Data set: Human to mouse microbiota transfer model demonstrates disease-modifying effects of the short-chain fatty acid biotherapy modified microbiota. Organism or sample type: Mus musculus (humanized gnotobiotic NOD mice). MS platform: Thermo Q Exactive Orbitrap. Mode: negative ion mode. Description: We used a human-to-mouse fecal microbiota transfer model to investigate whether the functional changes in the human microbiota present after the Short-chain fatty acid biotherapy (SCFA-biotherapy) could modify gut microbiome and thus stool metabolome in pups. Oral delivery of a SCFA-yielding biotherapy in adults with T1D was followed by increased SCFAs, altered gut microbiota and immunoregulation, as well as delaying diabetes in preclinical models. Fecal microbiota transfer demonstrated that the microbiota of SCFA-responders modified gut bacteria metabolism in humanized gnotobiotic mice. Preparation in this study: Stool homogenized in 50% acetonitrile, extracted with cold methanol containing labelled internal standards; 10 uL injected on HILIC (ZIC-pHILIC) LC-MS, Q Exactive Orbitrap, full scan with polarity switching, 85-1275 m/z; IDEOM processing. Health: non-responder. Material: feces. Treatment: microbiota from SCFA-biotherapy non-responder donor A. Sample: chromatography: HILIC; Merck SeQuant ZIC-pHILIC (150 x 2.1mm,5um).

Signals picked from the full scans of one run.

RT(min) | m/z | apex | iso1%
4.30 | 278.159 | 1.7e6 | -
4.30 | 253.144 | 1.3e6 | -
4.30 | 158.127 | 1.1e6 | -
4.31 | 401.254 | 2.5e6 | -
4.31 | 569.307 | 2.1e6 | -
4.31 | 353.233 | 1.6e6 | -
4.31 | 267.160 | 1.3e6 | -
4.31 | 376.223 | 1.3e6 | -
4.33 | 454.285 | 1.6e6 | -
4.34 | 179.593 | 1.8e6 | -
4.34 | 456.261 | 1.7e6 | -
4.34 | 327.253 | 1.6e6 | -
4.34 | 220.093 | 1.1e6 | -
4.36 | 596.353 | 2.7e6 | -
4.36 | 280.220 | 1.8e6 | -
4.36 | 457.335 | 1.2e6 | -
4.36 | 363.216 | 1.2e6 | -
4.37 | 375.217 | 1.1e6 | -
4.39 | 296.666 | 1.8e6 | -
4.39 | 214.108 | 1.7e6 | -
4.39 | 251.202 | 1.3e6 | -
4.40 | 316.257 | 1.6e6 | -
4.42 | 298.116 | 2.7e6 | -
4.42 | 471.313 | 1.5e6 | -
4.42 | 486.258 | 1.5e6 | -
4.43 | 250.153 | 3.0e6 | -
4.43 | 553.320 | 2.1e6 | -
4.43 | 475.371 | 1.7e6 | -
4.43 | 237.113 | 1.7e6 | -
4.43 | 374.208 | 1.4e6 | -
4.43 | 322.116 | 1.0e6 | -
4.45 | 323.125 | 2.8e6 | -
4.45 | 279.183 | 2.7e6 | -
4.45 | 537.327 | 2.2e6 | -
4.46 | 593.334 | 1.8e6 | -
4.46 | 376.294 | 1.6e6 | -
4.46 | 377.198 | 1.5e6 | -
4.46 | 298.131 | 1.4e6 | -
4.48 | 531.298 | 3.0e6 | -
4.48 | 442.281 | 1.8e6 | -
